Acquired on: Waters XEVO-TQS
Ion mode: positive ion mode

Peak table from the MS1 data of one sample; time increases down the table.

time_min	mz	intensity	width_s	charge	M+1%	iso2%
5.39	142.918	4.6e6	13	-	-	-
5.39	143.551	4.6e6	27	-	-	-
5.39	139.376	4.2e6	35	-	-	-
5.39	161.072	4.2e6	9	-	-	-
5.39	167.271	4.0e6	9	-	-	-
5.39	109.900	3.9e6	10	-	-	-
5.39	331.855	3.8e6	8	-	-	-
5.39	160.756	3.7e6	16	-	-	-
5.39	212.750	3.6e6	14	-	-	-
5.39	239.000	3.1e6	24	-	-	-
5.39	183.274	2.8e6	7	-	-	-
5.41	330.716	8.4e6	10	-	-	-
5.41	309.084	6.6e6	10	-	-	-
5.41	309.147	6.5e6	9	-	-	-
5.41	309.210	5.4e6	10	-	-	-
5.41	200.036	4.4e6	97	-	-	-
5.41	309.526	3.6e6	4	-	-	-
5.41	59.741	3.5e6	8	-	-	-
5.41	60.120	3.1e6	10	-	-	-
5.41	212.623	3.1e6	8	-	-	-
5.42	331.032	9.9e6	11	-	-	-
5.42	308.894	6.7e6	9	-	-	-
5.42	308.957	5.9e6	11	-	-	-
5.42	309.273	5.8e6	10	-	-	-
5.42	309.337	5.0e6	12	-	-	-
5.42	101.551	5.0e6	8	-	-	-
5.42	172.331	5.0e6	109	-	-	-
5.42	309.400	4.9e6	13	-	-	-
5.42	308.767	4.7e6	9	-	-	-
5.42	139.123	4.4e6	28	-	-	-
5.42	331.538	4.3e6	10	-	-	-
5.42	309.463	3.8e6	14	-	-	-
5.42	308.641	3.8e6	8	-	-	-
5.42	110.090	3.8e6	22	-	-	-
5.42	328.819	3.5e6	4	-	-	-
5.42	91.494	3.3e6	20	-	-	-
5.42	143.488	2.6e6	12	-	-	-
5.44	330.969	1.1e7	10	-	-	-
5.44	330.779	1.1e7	10	-	-	-
5.44	331.222	1.1e7	10	-	-	-
5.44	330.590	1.0e7	11	-	-	-
5.44	330.906	1.0e7	12	-	-	-
5.44	331.096	9.8e6	11	-	-	-
5.44	331.159	9.7e6	11	-	-	-
5.44	331.285	8.7e6	11	-	-	-
5.44	331.349	7.4e6	12	-	-	-
5.44	331.412	7.0e6	9	-	-	-
5.44	330.526	6.8e6	8	-	-	-
5.44	309.020	6.3e6	11	-	-	-
5.44	331.475	6.0e6	10	-	-	-
5.44	308.704	5.3e6	11	-	-	-
5.44	331.602	4.3e6	12	-	-	-
5.44	199.530	4.2e6	28	-	-	-
5.44	199.593	3.6e6	32	-	-	-
5.44	328.945	3.5e6	5	-	-	-
5.46	308.831	5.9e6	10	-	-	-
5.46	167.018	4.9e6	47	-	-	-
5.46	186.753	4.0e6	46	-	-	-
5.46	110.217	4.0e6	14	-	-	-
5.46	110.280	3.8e6	15	-	-	-
5.46	59.804	3.5e6	16	-	-	-
5.46	143.867	2.9e6	26	-	-	-
5.46	329.198	2.7e6	8	-	-	-
5.48	130.521	7.8e6	19	-	-	-
5.48	80.931	6.2e6	14	-	-	-
5.48	159.364	4.0e6	20	-	-	-
5.48	142.982	4.0e6	12	-	-	-
5.48	111.735	3.7e6	14	-	-	-
5.48	156.834	3.6e6	99	-	-	-
5.48	142.602	3.6e6	13	-	-	-
5.48	198.771	3.3e6	8	-	-	-
5.48	109.521	3.3e6	10	-	-	-
5.48	186.626	3.3e6	23	-	-	-
5.50	232.990	3.6e7	4	-	-	-
5.50	232.737	3.2e7	10	-	-	-
5.50	232.927	3.0e7	10	-	-	-
5.50	232.864	2.9e7	9	-	-	-
5.50	232.801	2.8e7	13	-	-	-
5.50	233.117	2.7e7	4	-	-	-
5.50	232.611	2.7e7	4	-	-	-
5.50	232.674	2.7e7	9	-	-	-
5.50	233.243	2.6e7	4	-	-	-
5.50	232.548	2.5e7	9	-	-	-
5.50	233.180	2.4e7	10	-	-	-
5.50	233.054	2.4e7	14	-	-	-
5.50	233.307	2.1e7	7	-	-	-
5.50	232.484	2.0e7	8	-	-	-
5.50	149.054	1.6e7	4	-	-	-
5.50	148.991	1.6e7	7	-	-	-
5.50	148.801	1.5e7	7	-	-	-
5.50	149.117	1.4e7	4	-	-	-
5.50	232.421	1.4e7	3	-	-	-
5.50	148.674	1.4e7	8	-	-	-
5.50	148.864	1.3e7	8	-	-	-
5.50	148.611	1.3e7	3	-	-	-
5.50	233.370	1.2e7	3	-	-	-
5.50	149.244	1.2e7	7	-	-	-
5.50	148.927	1.2e7	7	-	-	-
5.50	149.307	1.1e7	3	-	-	-
5.50	148.738	1.1e7	9	-	-	-
5.50	148.548	1.1e7	9	-	-	-
5.50	149.180	1.0e7	8	-	-	-
5.50	89.027	9.5e6	49	-	-	-
5.50	149.370	6.7e6	12	-	-	-
5.50	145.259	5.7e6	22	-	-	-
5.50	166.891	5.2e6	99	-	-	-
5.50	233.497	5.1e6	7	-	-	-
5.50	166.575	4.5e6	43	-	-	-
5.50	111.355	4.1e6	8	-	-	-
5.50	233.939	3.9e6	5	-	-	-
5.52	233.433	7.2e6	7	-	-	-
5.52	250.891	5.8e6	49	-	-	-
5.52	250.701	5.7e6	20	-	-	-
5.52	250.828	5.2e6	15	-	-	-
5.52	251.081	4.7e6	31	-	-	-
5.52	233.876	4.5e6	7	-	-	-
5.52	200.732	3.8e6	35	-	-	-
5.53	111.292	5.9e6	83	-	-	-
5.53	60.057	4.5e6	34	-	-	-
5.53	273.030	3.7e6	21	-	-	-
5.53	273.093	3.6e6	14	-	-	-
5.53	273.219	3.5e6	11	-	-	-
5.53	146.967	3.1e6	7	-	-	-
5.55	89.154	8.4e6	57	-	-	-
5.55	109.774	5.2e6	38	-	-	-
5.55	166.512	3.9e6	29	-	-	-
5.55	200.099	3.6e6	19	-	-	-
5.55	111.925	3.4e6	28	-	-	-
5.55	117.617	3.4e6	22	-	-	-
5.55	145.322	2.8e6	7	-	-	-
5.57	81.373	1.1e7	60	-	-	-
5.57	148.485	8.8e6	9	-	-	-
5.57	250.954	6.8e6	11	-	-	-
5.57	250.638	5.6e6	42	-	-	-
5.57	110.470	5.1e6	27	-	-	-
5.57	251.144	4.7e6	22	-	-	-
5.57	138.997	4.6e6	132	-	-	-
5.57	137.352	4.0e6	16	-	-	-
5.57	237.228	3.9e6	35	-	-	-
5.57	201.174	3.3e6	11	-	-	-
5.59	90.672	7.2e6	105	-	-	-
5.59	130.584	7.1e6	26	-	-	-
5.59	101.551	4.3e6	5	-	-	-
5.59	278.849	4.2e6	19	-	-	-
5.59	173.343	4.1e6	17	-	-	-
5.59	91.178	3.8e6	14	-	-	-
5.59	278.659	3.7e6	21	-	-	-
5.59	278.912	3.5e6	35	-	-	-
5.59	216.608	3.3e6	12	-	-	-
5.59	112.241	3.2e6	10	-	-	-
5.59	186.500	3.0e6	9	-	-	-
5.61	90.545	1.0e7	13	-	-	-
5.61	89.217	8.9e6	22	-	-	-
5.61	131.090	7.0e6	44	-	-	-
5.61	131.217	6.9e6	23	-	-	-
5.61	143.045	4.7e6	34	-	-	-
5.61	184.539	4.3e6	13	-	-	-
5.61	91.051	4.3e6	11	-	-	-
5.61	91.304	3.8e6	9	-	-	-
5.61	301.177	3.7e6	4	-	-	-
5.61	301.114	3.4e6	8	-	-	-
5.61	216.798	3.1e6	10	-	-	-
5.62	89.660	1.1e7	71	-	-	-
5.62	102.247	6.9e6	8	-	-	-
5.62	110.153	5.3e6	17	-	-	-
5.62	142.223	4.6e6	38	-	-	-
5.62	249.436	3.8e6	12	-	-	-
5.62	138.491	3.6e6	34	-	-	-
5.62	60.120	3.4e6	10	-	-	-
5.62	111.608	3.2e6	11	-	-	-
5.64	235.078	9.0e6	4	-	-	-
5.64	232.358	5.8e6	9	-	-	-
5.64	166.702	4.0e6	79	-	-	-
5.64	278.722	3.1e6	11	-	-	-
5.66	234.635	8.9e6	10	-	-	-
5.66	234.698	8.9e6	10	-	-	-
5.66	234.572	8.6e6	12	-	-	-
5.66	234.951	7.9e6	15	-	-	-
5.66	90.735	7.4e6	32	-	-	-
5.66	235.204	5.6e6	11	-	-	-
5.66	182.515	4.7e6	33	-	-	-
5.66	234.319	4.4e6	5	-	-	-
5.66	157.087	3.9e6	25	-	-	-
5.66	145.259	3.7e6	7	-	-	-
5.66	146.714	3.2e6	9	-	-	-
5.66	201.048	2.9e6	12	-	-	-
5.68	88.964	7.0e6	34	-	-	-
5.68	89.976	5.6e6	17	-	-	-
5.68	166.765	4.7e6	42	-	-	-
5.68	138.807	4.7e6	101	-	-	-
5.68	140.325	4.6e6	26	-	-	-
5.68	110.027	4.5e6	44	-	-	-
5.68	139.123	4.2e6	44	-	-	-
5.68	201.111	3.8e6	23	-	-	-
5.68	236.280	3.5e6	7	-	-	-
5.68	200.668	3.5e6	15	-	-	-
5.68	199.087	2.8e6	8	-	-	-
5.70	172.458	7.0e6	121	-	-	-
5.70	208.701	6.5e6	19	-	-	-
5.70	81.879	4.5e6	12	-	-	-
